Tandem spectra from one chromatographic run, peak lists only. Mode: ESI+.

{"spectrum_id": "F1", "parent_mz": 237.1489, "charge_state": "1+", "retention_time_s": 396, "peak_list": [[107.0857, 4.8], [109.0651, 5.5], [119.0859, 4.2], [121.0649, 4.7], [123.0806, 21.9], [131.0858, 5.3], [133.1013, 4.4], [135.0807, 5.4], [159.1172, 23.2], [161.0962, 5.4], [163.0755, 8.1], [173.1328, 4.8], [177.1277, 9.0], [179.1070, 5.9], [181.0863, 12.1], [191.1435, 5.6], [219.1384, 13.0], [237.1486, 100.0]]}

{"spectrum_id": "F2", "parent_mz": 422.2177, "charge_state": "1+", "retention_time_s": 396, "peak_list": [[85.0650, 100.0], [244.0974, 6.7], [288.1236, 11.6], [320.1496, 27.1], [372.1810, 16.6], [404.2078, 64.7]]}

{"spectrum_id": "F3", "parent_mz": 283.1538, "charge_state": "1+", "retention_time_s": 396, "peak_list": [[97.0651, 38.2], [107.0858, 44.7], [113.0599, 41.2], [119.0860, 36.8], [123.0805, 66.2], [125.0958, 36.6], [137.0963, 48.5], [139.0754, 48.7], [159.1172, 36.4], [177.1286, 36.9], [181.0861, 45.6], [205.1226, 49.9], [219.1385, 52.1], [223.1333, 58.9], [225.1135, 46.1], [247.1328, 48.6], [265.1436, 77.9], [283.1527, 100.0]]}

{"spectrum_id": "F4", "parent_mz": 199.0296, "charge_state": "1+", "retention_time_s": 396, "peak_list": [[97.0078, 19.2], [106.9921, 40.3], [125.0027, 100.0], [158.0032, 44.7], [176.0137, 29.7]]}

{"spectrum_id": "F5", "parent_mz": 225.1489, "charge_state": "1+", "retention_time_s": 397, "peak_list": [[95.0858, 8.8], [99.0443, 12.2], [107.0856, 6.7], [109.0650, 7.4], [119.0857, 8.3], [121.1014, 100.0], [123.0806, 6.8], [123.1169, 6.6], [137.0963, 22.9], [149.0964, 8.9], [161.1328, 12.6], [165.0912, 6.7], [179.1070, 13.7], [179.1430, 10.2], [196.9619, 9.1], [207.1384, 43.9], [214.9726, 12.0], [225.1484, 22.6]]}

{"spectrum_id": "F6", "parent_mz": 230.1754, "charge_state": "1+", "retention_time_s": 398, "peak_list": [[78.0203, 4.9], [81.0701, 7.6], [93.0701, 9.8], [95.0859, 6.8], [97.0651, 7.4], [109.1018, 4.9], [132.0586, 4.8], [135.1171, 6.2], [137.0961, 6.9], [149.1326, 19.8], [155.8766, 4.8], [159.1164, 6.5], [166.1595, 26.1], [170.1256, 5.8], [177.1278, 20.3], [195.1380, 37.9], [212.1649, 100.0], [222.0576, 4.8]]}

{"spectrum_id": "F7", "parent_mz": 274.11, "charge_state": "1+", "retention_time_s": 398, "peak_list": [[154.9954, 4.1], [166.9955, 95.7], [168.9747, 12.5], [173.0061, 26.9], [182.9904, 100.0], [233.1163, 4.3], [251.0894, 81.2], [274.1060, 13.5]]}

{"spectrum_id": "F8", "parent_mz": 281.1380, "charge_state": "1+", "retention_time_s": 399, "peak_list": [[101.0600, 14.7], [107.0859, 21.0], [109.0651, 24.1], [111.0444, 21.1], [111.0807, 14.6], [119.0861, 16.2], [123.0808, 22.6], [147.1172, 16.4], [175.1124, 31.7], [189.1282, 20.8], [193.1224, 18.5], [203.1068, 18.9], [217.1228, 25.0], [221.1177, 15.5], [234.9520, 15.0], [235.1333, 25.6], [263.1277, 25.3], [281.1365, 100.0]]}

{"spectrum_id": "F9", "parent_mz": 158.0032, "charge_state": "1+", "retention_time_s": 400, "peak_list": [[78.9973, 7.2], [97.0077, 42.9], [106.9921, 37.5], [125.0027, 100.0]]}

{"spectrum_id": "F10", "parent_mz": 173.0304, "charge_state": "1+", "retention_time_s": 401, "peak_list": [[99.0034, 11.6], [122.0194, 63.6], [132.0038, 20.7], [150.0144, 100.0]]}

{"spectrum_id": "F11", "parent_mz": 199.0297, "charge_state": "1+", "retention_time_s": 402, "peak_list": [[97.0078, 19.0], [106.9921, 39.0], [125.0027, 100.0], [158.0032, 44.7], [176.0137, 31.1]]}

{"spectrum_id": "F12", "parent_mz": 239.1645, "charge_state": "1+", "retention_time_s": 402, "peak_list": [[95.0857, 16.9], [99.0442, 17.6], [105.0700, 20.0], [107.0856, 17.8], [119.0858, 35.8], [121.0652, 15.9], [121.1013, 23.6], [123.0807, 25.0], [133.1014, 37.5], [137.0963, 25.1], [161.0968, 26.4], [161.1329, 100.0], [175.1122, 16.3], [179.1072, 29.7], [179.1432, 51.5], [193.1227, 19.2], [203.1436, 21.4], [221.1540, 45.4]]}

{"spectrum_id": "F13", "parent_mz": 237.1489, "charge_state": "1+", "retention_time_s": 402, "peak_list": [[91.0544, 10.6], [95.0492, 11.4], [107.0857, 12.8], [109.1014, 12.1], [121.1015, 10.2], [131.0858, 18.3], [133.1014, 31.5], [135.0805, 18.7], [149.0965, 17.6], [153.0547, 9.1], [159.1172, 12.2], [173.1328, 19.0], [177.1279, 26.2], [179.1068, 10.1], [179.1434, 12.2], [191.1434, 100.0], [219.1385, 23.7], [237.1492, 47.8]]}

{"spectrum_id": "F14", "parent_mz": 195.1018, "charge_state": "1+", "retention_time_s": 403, "peak_list": [[85.0650, 9.5], [93.0700, 15.4], [95.0857, 5.2], [107.0857, 17.4], [109.1014, 11.1], [111.0806, 15.6], [119.0857, 19.3], [121.1013, 74.2], [135.0807, 4.8], [135.1169, 14.9], [136.0476, 4.8], [137.0963, 100.0], [149.1328, 23.7], [153.0912, 8.5], [159.1171, 8.0], [166.9714, 7.2], [177.1277, 29.5], [195.1017, 35.4]]}

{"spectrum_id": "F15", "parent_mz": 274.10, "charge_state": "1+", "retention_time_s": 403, "peak_list": [[154.9954, 4.1], [166.9954, 92.5], [168.9748, 16.6], [173.0060, 26.9], [182.9904, 100.0], [206.0063, 4.2], [251.0893, 78.3]]}

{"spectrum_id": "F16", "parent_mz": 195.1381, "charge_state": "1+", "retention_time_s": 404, "peak_list": [[85.0650, 9.1], [93.0700, 13.1], [107.0857, 14.8], [109.1014, 11.9], [111.0806, 13.1], [119.0858, 19.9], [121.1014, 81.1], [135.1170, 13.0], [137.0963, 100.0], [149.1328, 22.5], [153.0913, 8.2], [159.1173, 6.6], [177.1277, 29.2], [195.1385, 33.8]]}

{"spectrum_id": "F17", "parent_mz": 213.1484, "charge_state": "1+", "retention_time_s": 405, "peak_list": [[83.0857, 8.8], [85.0650, 6.7], [93.0700, 8.7], [95.0857, 6.3], [107.0857, 16.8], [109.1014, 26.7], [111.0806, 16.7], [119.0857, 16.0], [121.1014, 62.7], [135.1170, 14.8], [137.0963, 100.0], [149.1328, 44.9], [153.1277, 7.6], [155.1069, 4.6], [159.1173, 9.0], [177.1278, 45.5], [195.1384, 54.8], [213.1460, 46.1]]}

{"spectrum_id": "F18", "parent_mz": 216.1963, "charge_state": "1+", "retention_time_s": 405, "peak_list": [[81.0702, 26.8], [83.0858, 46.6], [93.0700, 11.8], [95.0857, 20.0], [97.0650, 14.0], [97.1014, 37.3], [100.0759, 8.0], [107.0857, 33.6], [109.1015, 10.6], [111.0806, 16.8], [121.1013, 25.1], [125.0964, 15.4], [135.1170, 9.3], [139.1118, 8.4], [163.1484, 100.0], [181.1590, 50.9], [198.1854, 22.5], [216.1960, 9.9]]}

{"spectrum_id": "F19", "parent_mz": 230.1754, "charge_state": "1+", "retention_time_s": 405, "peak_list": [[107.0856, 4.1], [109.1013, 6.8], [111.0807, 5.5], [119.0857, 7.6], [121.1014, 30.4], [135.1170, 5.3], [137.0963, 36.1], [149.1328, 23.3], [153.1277, 4.6], [156.1387, 6.6], [159.1169, 4.1], [177.1278, 39.3], [195.1383, 100.0], [213.1490, 10.9]]}

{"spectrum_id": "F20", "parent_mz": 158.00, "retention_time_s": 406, "peak_list": [[78.9973, 7.9], [97.0077, 44.2], [106.9920, 38.9], [125.0026, 100.0]]}

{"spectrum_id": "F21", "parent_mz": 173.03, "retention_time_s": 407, "peak_list": [[99.0033, 11.2], [122.0194, 64.3], [132.0037, 19.6], [150.0144, 100.0]]}

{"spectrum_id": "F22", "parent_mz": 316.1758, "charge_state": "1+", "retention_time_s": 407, "peak_list": [[109.0649, 15.6], [111.0443, 66.1], [111.0806, 100.0], [113.0599, 81.6], [137.0965, 9.2], [147.1171, 14.2], [155.1068, 16.3], [175.1119, 49.9], [193.1225, 65.1], [203.1064, 24.4], [211.1328, 16.1], [221.1176, 83.8], [235.1333, 13.2], [239.1282, 85.4], [253.1420, 12.5], [257.1389, 27.9], [281.1388, 32.9], [299.1480, 27.4]]}

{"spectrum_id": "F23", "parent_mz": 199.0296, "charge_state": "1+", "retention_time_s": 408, "peak_list": [[97.0078, 18.4], [106.9921, 39.8], [125.0027, 100.0], [158.0032, 45.8], [176.0137, 31.5]]}

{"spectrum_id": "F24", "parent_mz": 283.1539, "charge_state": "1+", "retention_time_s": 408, "peak_list": [[97.0649, 31.8], [107.0858, 25.6], [113.0596, 19.1], [123.0805, 20.3], [135.1171, 21.9], [137.0961, 26.9], [139.0755, 100.0], [159.1174, 24.8], [177.1279, 32.6], [181.0867, 20.0], [203.1437, 29.5], [205.1226, 38.2], [219.1388, 26.3], [223.1333, 41.7], [225.1130, 26.9], [247.1328, 23.8], [265.1438, 32.0], [283.1527, 26.0]]}

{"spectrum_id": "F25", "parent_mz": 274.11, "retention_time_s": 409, "peak_list": [[166.9955, 100.0], [168.9748, 15.3], [173.0059, 29.7], [182.9904, 99.9], [251.0893, 85.0]]}

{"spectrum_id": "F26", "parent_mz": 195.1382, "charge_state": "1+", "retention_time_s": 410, "peak_list": [[85.0650, 7.8], [93.0700, 14.0], [107.0857, 19.0], [109.1014, 12.0], [111.0806, 13.5], [119.0857, 22.1], [121.1013, 83.3], [135.0807, 5.2], [135.1170, 15.6], [136.0475, 4.6], [137.0963, 100.0], [149.0968, 5.0], [149.1328, 27.5], [159.1171, 10.0], [166.9715, 9.1], [177.1278, 43.6], [184.9821, 4.6], [195.1384, 36.8]]}

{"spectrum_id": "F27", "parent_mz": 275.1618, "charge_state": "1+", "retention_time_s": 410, "peak_list": [[84.9599, 11.7], [166.9956, 12.1], [167.9961, 6.4], [173.0058, 6.1], [182.9902, 12.2], [183.9908, 9.3], [200.0818, 2.2], [210.9509, 55.3], [228.9617, 31.7], [230.1182, 7.2], [252.0912, 14.6], [257.1539, 2.3], [275.1621, 100.0]]}

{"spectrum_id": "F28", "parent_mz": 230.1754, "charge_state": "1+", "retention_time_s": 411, "peak_list": [[107.0860, 5.7], [109.1015, 7.1], [111.0806, 6.3], [119.0859, 8.8], [121.1013, 23.8], [135.1170, 8.0], [137.0962, 33.9], [149.1327, 17.7], [177.1276, 36.0], [195.1382, 100.0], [213.1494, 13.5]]}

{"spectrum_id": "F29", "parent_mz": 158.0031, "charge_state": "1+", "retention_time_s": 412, "peak_list": [[78.9973, 7.6], [97.0077, 44.1], [106.9920, 38.3], [125.0026, 100.0]]}

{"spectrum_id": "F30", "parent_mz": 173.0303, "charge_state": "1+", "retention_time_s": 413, "peak_list": [[99.0033, 10.7], [122.0194, 62.4], [132.0037, 19.3], [150.0144, 100.0]]}

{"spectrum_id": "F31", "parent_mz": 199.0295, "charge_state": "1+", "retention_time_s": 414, "peak_list": [[97.0077, 18.3], [106.9920, 39.9], [125.0026, 100.0], [158.0031, 44.5], [176.0136, 30.3]]}

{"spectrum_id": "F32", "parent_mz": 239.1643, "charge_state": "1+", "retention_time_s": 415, "peak_list": [[95.0856, 36.9], [99.0442, 36.2], [105.0700, 84.1], [107.0857, 93.3], [109.1013, 35.7], [119.0856, 49.9], [121.1013, 36.0], [133.1013, 63.9], [135.1169, 63.3], [137.0598, 29.1], [151.0759, 46.2], [161.0964, 30.3], [175.1483, 100.0], [179.1068, 30.4], [193.1228, 37.2], [193.1590, 56.9], [221.1185, 53.0], [221.1537, 78.5]]}

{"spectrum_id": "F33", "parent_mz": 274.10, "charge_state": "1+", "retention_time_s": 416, "peak_list": [[166.9953, 92.8], [168.9745, 13.1], [173.0060, 29.1], [182.9902, 100.0], [251.0891, 75.5]]}

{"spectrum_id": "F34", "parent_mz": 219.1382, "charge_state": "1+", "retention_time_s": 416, "peak_list": [[91.0543, 4.4], [93.0701, 4.3], [121.0649, 5.3], [131.0855, 6.2], [135.0805, 4.4], [145.1009, 6.4], [159.0815, 8.2], [159.1173, 9.5], [163.0755, 21.0], [164.0836, 21.7], [173.0965, 7.9], [173.1330, 9.3], [177.0913, 100.0], [177.1271, 5.2], [191.1069, 17.9], [201.0907, 6.2], [201.1274, 6.1], [219.1383, 76.1]]}

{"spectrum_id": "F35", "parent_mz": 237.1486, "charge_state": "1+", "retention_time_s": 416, "peak_list": [[81.0703, 13.5], [93.0701, 14.3], [107.0856, 18.8], [111.0442, 28.9], [119.0859, 17.7], [121.1014, 19.6], [123.0807, 19.2], [133.1015, 14.1], [137.0963, 53.6], [149.0965, 16.4], [159.1171, 36.4], [173.1326, 16.8], [177.0913, 18.3], [177.1278, 32.2], [179.1068, 100.0], [191.1430, 17.8], [219.1384, 32.4], [237.1482, 52.8]]}

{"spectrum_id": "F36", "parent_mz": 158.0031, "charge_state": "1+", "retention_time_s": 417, "peak_list": [[78.9972, 7.3], [97.0077, 44.6], [106.9920, 38.2], [125.0026, 100.0]]}

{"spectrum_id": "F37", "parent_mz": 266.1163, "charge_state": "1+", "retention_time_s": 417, "peak_list": [[156.9909, 5.0], [175.0016, 100.0], [176.9814, 5.0], [182.0228, 4.3], [193.0120, 17.1], [196.9624, 11.6], [198.0176, 13.9], [214.9725, 9.7], [224.9563, 5.9], [225.0906, 4.7], [243.1006, 61.5], [248.1060, 6.5], [266.1167, 57.6]]}

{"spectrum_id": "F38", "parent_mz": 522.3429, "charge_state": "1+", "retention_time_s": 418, "peak_list": [[81.0700, 2.9], [93.0702, 2.7], [110.0966, 48.6], [416.3155, 8.6], [434.3275, 17.1], [486.3214, 3.9], [504.3333, 18.6], [522.3435, 100.0]]}

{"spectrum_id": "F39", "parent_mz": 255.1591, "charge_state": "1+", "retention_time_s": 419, "peak_list": [[81.0701, 5.2], [83.0494, 10.0], [109.1013, 4.5], [111.0442, 100.0], [119.0856, 9.6], [121.1012, 17.3], [129.0547, 5.8], [133.1014, 5.2], [157.1015, 5.0], [159.1171, 14.2], [173.1329, 4.8], [177.1276, 4.8], [179.1068, 7.0], [183.1170, 5.2], [201.1275, 5.1], [209.1538, 5.4], [219.1384, 14.6], [237.1489, 6.2]]}

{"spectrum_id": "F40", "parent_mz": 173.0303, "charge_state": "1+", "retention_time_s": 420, "peak_list": [[99.0033, 10.8], [122.0193, 63.4], [132.0036, 19.6], [150.0143, 100.0]]}

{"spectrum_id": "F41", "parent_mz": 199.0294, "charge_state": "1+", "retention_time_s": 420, "peak_list": [[97.0077, 18.2], [106.9920, 39.3], [125.0026, 100.0], [158.0030, 43.8], [176.0135, 30.3]]}

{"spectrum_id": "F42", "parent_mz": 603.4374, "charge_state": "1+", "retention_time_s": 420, "peak_list": [[105.0701, 2.2], [133.1016, 2.6], [140.1076, 2.2], [153.1143, 1.8], [246.2218, 15.4], [264.2320, 21.3], [508.3790, 3.0], [526.3896, 3.5], [553.3318, 2.5], [567.4166, 9.1], [585.4274, 38.5], [603.4401, 100.0]]}

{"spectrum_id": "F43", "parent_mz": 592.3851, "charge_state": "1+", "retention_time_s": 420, "peak_list": [[122.0964, 3.2], [140.1072, 64.4], [532.3635, 3.0], [574.3730, 12.0], [592.3860, 100.0]]}

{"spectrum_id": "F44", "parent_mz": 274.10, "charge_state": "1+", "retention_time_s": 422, "peak_list": [[95.0858, 4.3], [161.1323, 4.2], [166.9954, 92.1], [168.9747, 13.9], [173.0060, 26.8], [182.9903, 100.0], [239.1646, 7.2], [251.0892, 74.8]]}

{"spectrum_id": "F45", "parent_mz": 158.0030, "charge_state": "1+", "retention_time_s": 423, "peak_list": [[78.9972, 7.2], [97.0077, 44.8], [106.9920, 38.7], [125.0026, 100.0]]}

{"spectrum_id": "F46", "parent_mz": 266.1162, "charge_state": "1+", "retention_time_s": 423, "peak_list": [[156.9917, 4.7], [175.0016, 100.0], [182.0230, 4.8], [193.0122, 12.9], [196.9619, 8.3], [198.0175, 11.2], [214.9728, 10.3], [224.9585, 5.1], [242.9689, 5.0], [243.1005, 60.4], [248.1066, 6.5], [266.1170, 53.1]]}

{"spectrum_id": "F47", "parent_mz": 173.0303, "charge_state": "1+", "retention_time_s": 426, "peak_list": [[99.0033, 10.8], [122.0193, 65.2], [132.0037, 20.2], [150.0143, 100.0], [173.0303, 4.0]]}

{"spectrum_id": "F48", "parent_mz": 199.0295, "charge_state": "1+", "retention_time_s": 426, "peak_list": [[97.0077, 18.2], [106.9920, 39.0], [125.0026, 100.0], [158.0031, 46.2], [176.0136, 30.6]]}

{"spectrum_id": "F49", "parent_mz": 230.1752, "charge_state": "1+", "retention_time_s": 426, "peak_list": [[85.0650, 4.1], [88.1122, 16.3], [111.0440, 5.1], [170.1542, 80.5], [195.1379, 4.1], [198.1491, 100.0], [230.1721, 4.4]]}

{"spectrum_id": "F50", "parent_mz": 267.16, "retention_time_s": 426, "peak_list": [[109.0650, 28.4], [109.1014, 15.5], [113.0598, 26.8], [119.0855, 16.1], [121.1016, 19.0], [123.0806, 27.0], [137.0962, 14.5], [163.1123, 18.6], [169.0862, 100.0], [175.0017, 18.5], [179.1065, 16.9], [189.1275, 19.2], [191.1069, 16.5], [207.1380, 15.2], [209.1175, 62.4], [244.1023, 16.2], [249.1490, 29.7], [267.1576, 49.2]]}

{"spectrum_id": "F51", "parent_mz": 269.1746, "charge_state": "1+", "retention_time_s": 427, "peak_list": [[95.0857, 20.8], [97.0648, 33.0], [99.0441, 61.2], [107.0856, 30.1], [109.0649, 31.3], [109.1014, 23.4], [113.0599, 33.0], [121.1013, 23.2], [123.0806, 100.0], [133.1009, 28.0], [137.0958, 42.7], [147.1169, 21.5], [165.0914, 20.1], [173.1333, 26.4], [191.1068, 21.5], [191.1436, 23.3], [233.1537, 47.6], [251.1643, 41.4]]}

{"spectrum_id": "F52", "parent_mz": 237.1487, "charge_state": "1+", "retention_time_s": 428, "peak_list": [[83.0494, 6.1], [93.0700, 7.4], [95.0856, 8.9], [107.0857, 21.2], [109.1015, 8.7], [121.1014, 9.7], [131.0858, 6.2], [133.1012, 14.5], [135.0806, 95.5], [149.0965, 8.1], [173.1328, 18.4], [175.1119, 6.2], [177.1275, 6.0], [179.1068, 6.0], [191.1433, 100.0], [205.1225, 7.2], [219.1385, 12.4], [237.1489, 78.0]]}

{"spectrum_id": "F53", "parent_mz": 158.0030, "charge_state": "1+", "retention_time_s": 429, "peak_list": [[78.9973, 8.4], [97.0077, 45.1], [106.9920, 38.2], [125.0026, 100.0], [148.0185, 4.0]]}

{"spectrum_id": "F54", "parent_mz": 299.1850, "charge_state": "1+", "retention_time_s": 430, "peak_list": [[83.0858, 24.5], [107.0857, 34.6], [109.1013, 88.1], [111.0443, 29.7], [119.0857, 24.6], [125.0963, 46.1], [127.0754, 23.8], [135.0805, 48.0], [137.0964, 85.8], [155.1068, 42.3], [175.1483, 23.9], [193.1587, 46.2], [217.1587, 41.4], [235.1693, 65.4], [245.1539, 100.0], [253.1799, 59.3], [263.1646, 41.9], [281.1750, 63.3]]}

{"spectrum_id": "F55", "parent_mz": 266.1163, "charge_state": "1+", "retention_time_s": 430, "peak_list": [[156.9909, 7.5], [175.0015, 100.0], [182.0227, 5.2], [193.0120, 13.6], [196.9621, 11.6], [198.0179, 11.5], [214.9723, 10.8], [224.9574, 4.3], [225.0906, 4.7], [242.9680, 4.8], [243.1006, 62.9], [248.1065, 9.5], [266.1167, 57.7]]}

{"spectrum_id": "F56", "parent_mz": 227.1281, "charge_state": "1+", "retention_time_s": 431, "peak_list": [[100.1122, 17.7], [107.0856, 9.0], [109.0649, 35.4], [111.0441, 9.7], [113.0598, 12.8], [121.1013, 34.3], [123.0805, 100.0], [135.0805, 17.4], [139.1119, 6.3], [145.1014, 10.1], [149.0963, 34.2], [163.1120, 18.5], [169.0862, 59.4], [173.0963, 6.6], [181.1223, 5.6], [191.1067, 21.6], [209.1662, 5.3], [227.1276, 12.4]]}

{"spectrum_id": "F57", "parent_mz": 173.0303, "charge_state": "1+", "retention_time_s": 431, "peak_list": [[99.0033, 10.9], [122.0193, 62.4], [132.0037, 19.2], [150.0143, 100.0]]}

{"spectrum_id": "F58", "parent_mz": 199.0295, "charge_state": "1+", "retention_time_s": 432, "peak_list": [[97.0077, 18.3], [106.9921, 38.6], [125.0027, 100.0], [158.0031, 44.8], [176.0136, 31.0]]}

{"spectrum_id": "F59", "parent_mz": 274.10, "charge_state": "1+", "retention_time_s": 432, "peak_list": [[99.0442, 8.9], [166.9953, 96.0], [168.9748, 13.8], [173.0059, 29.6], [175.1480, 5.7], [182.9902, 100.0], [193.1585, 4.5], [221.1539, 10.0], [239.1646, 8.1], [251.0891, 77.8]]}

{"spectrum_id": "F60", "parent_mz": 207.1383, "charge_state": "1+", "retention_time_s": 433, "peak_list": [[105.0698, 19.9], [107.0856, 21.9], [119.0858, 35.9], [121.1013, 27.8], [123.0804, 26.9], [133.1011, 19.6], [139.1118, 21.1], [147.0807, 46.2], [147.1171, 40.7], [149.0964, 24.3], [151.0755, 22.7], [161.0962, 28.4], [161.1329, 28.7], [165.0912, 53.7], [165.1276, 25.3], [189.0912, 46.1], [189.1275, 46.5], [207.1372, 100.0]]}

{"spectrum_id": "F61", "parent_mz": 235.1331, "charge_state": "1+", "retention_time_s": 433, "peak_list": [[107.0856, 8.1], [119.0857, 10.7], [121.1013, 26.2], [123.0806, 5.6], [131.0856, 7.3], [137.0603, 6.1], [147.0804, 12.9], [147.1172, 14.6], [149.0963, 25.9], [161.1327, 9.2], [165.1278, 10.3], [171.1166, 6.2], [175.1119, 6.2], [177.0909, 6.7], [189.1275, 20.5], [207.1383, 100.0], [217.1225, 7.1], [235.1324, 38.5]]}

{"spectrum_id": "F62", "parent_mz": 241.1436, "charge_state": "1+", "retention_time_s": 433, "peak_list": [[87.0441, 11.2], [95.0855, 15.2], [107.0856, 14.6], [109.1013, 100.0], [115.0391, 25.3], [121.1013, 72.9], [123.0806, 55.5], [135.1168, 19.4], [137.0961, 25.3], [153.1277, 20.2], [163.1120, 26.8], [177.1272, 10.6], [181.1224, 19.8], [183.1018, 37.8], [195.1382, 27.9], [199.9973, 14.0], [205.1225, 13.3], [241.1420, 11.7]]}

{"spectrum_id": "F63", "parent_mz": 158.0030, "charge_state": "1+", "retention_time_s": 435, "peak_list": [[78.9973, 7.3], [97.0077, 43.6], [106.9920, 38.6], [125.0026, 100.0]]}

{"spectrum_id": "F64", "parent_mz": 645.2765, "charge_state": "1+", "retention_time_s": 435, "peak_list": [[95.0850, 1.3], [114.9855, 1.1], [131.0854, 1.2], [140.1070, 9.3], [166.1234, 1.1], [172.1777, 1.1], [194.1175, 1.4], [246.2214, 14.0], [264.2324, 25.6], [274.2167, 4.3], [292.2275, 13.6], [440.3161, 1.9], [499.3540, 10.5], [517.3644, 16.6], [568.2298, 1.2], [583.9551, 1.1], [627.2689, 1.5], [645.2773, 100.0]]}

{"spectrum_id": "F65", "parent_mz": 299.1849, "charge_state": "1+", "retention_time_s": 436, "peak_list": [[83.0857, 29.5], [107.0858, 37.0], [109.1013, 88.6], [111.0441, 31.3], [125.0962, 57.5], [127.0754, 27.9], [135.0806, 41.7], [137.0964, 96.4], [143.1071, 31.6], [155.1067, 37.7], [175.1480, 28.9], [193.1590, 38.4], [217.1594, 31.4], [235.1696, 62.3], [245.1542, 100.0], [253.1799, 44.3], [263.1646, 54.2], [281.1749, 63.2]]}

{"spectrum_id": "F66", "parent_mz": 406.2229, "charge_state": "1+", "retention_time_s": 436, "peak_list": [[85.0650, 100.0], [228.1022, 11.4], [272.1281, 8.1], [304.1542, 28.2], [312.1599, 5.2], [356.1863, 21.8], [388.2126, 54.9]]}

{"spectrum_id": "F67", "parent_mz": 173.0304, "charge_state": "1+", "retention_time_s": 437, "peak_list": [[99.0034, 10.9], [122.0194, 63.9], [132.0037, 19.2], [150.0144, 100.0]]}

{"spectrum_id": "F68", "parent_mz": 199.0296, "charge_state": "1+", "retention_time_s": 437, "peak_list": [[97.0077, 18.2], [106.9920, 39.9], [125.0026, 100.0], [158.0031, 45.6], [176.0136, 30.6]]}

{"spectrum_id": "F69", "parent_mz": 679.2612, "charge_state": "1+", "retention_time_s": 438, "peak_list": [[76.9882, 4.4], [96.9513, 4.8], [135.1684, 4.5], [174.8398, 5.0], [214.1595, 52.5], [228.1757, 5.8], [229.1837, 22.4], [256.2063, 10.3], [507.3591, 100.0], [622.5611, 5.2], [635.2708, 72.6], [679.2620, 80.2]]}

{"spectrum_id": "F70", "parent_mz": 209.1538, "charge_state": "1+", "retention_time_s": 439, "peak_list": [[84.9599, 41.5], [91.0544, 33.4], [99.0806, 34.0], [105.0700, 46.4], [107.0857, 44.2], [121.1012, 25.6], [123.0805, 61.8], [131.0858, 79.0], [133.1012, 42.8], [145.1014, 27.4], [147.1171, 72.7], [149.0962, 27.6], [149.1329, 26.4], [151.1117, 31.8], [163.1120, 29.7], [173.1327, 94.3], [191.1433, 100.0], [209.1540, 69.9]]}

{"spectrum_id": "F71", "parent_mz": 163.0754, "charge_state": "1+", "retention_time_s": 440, "peak_list": [[105.0336, 100.0], [107.0856, 4.4], [121.1012, 4.3], [122.0193, 4.0], [139.9821, 4.8], [140.0299, 42.6], [163.0755, 28.9]]}

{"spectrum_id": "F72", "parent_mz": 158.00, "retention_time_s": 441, "peak_list": [[78.9973, 8.3], [97.0077, 44.7], [106.9920, 40.7], [125.0026, 100.0]]}

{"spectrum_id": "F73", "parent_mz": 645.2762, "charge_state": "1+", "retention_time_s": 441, "peak_list": [[156.8142, 3.5], [246.2222, 18.1], [264.2324, 21.8], [274.2164, 4.7], [292.2268, 14.4], [406.6951, 3.9], [499.3524, 7.2], [517.3621, 17.9], [645.2783, 100.0]]}

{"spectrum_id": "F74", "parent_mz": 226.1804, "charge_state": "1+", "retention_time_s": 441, "peak_list": [[81.0701, 24.2], [83.0857, 21.6], [93.0700, 10.3], [95.0857, 20.9], [97.0649, 6.8], [97.1013, 15.6], [107.0857, 18.2], [111.0806, 6.7], [121.1013, 15.5], [124.1122, 8.3], [138.1278, 5.9], [163.1484, 32.7], [173.1328, 9.3], [180.1749, 75.7], [181.1590, 10.6], [198.1854, 9.4], [208.1698, 7.5], [226.1806, 100.0]]}

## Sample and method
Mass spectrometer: Q-Exactive
Material: culture dissolved organic matter
Extract: unfiltered
Run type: medium control
Study: Pseudonitzschia Metabolomes
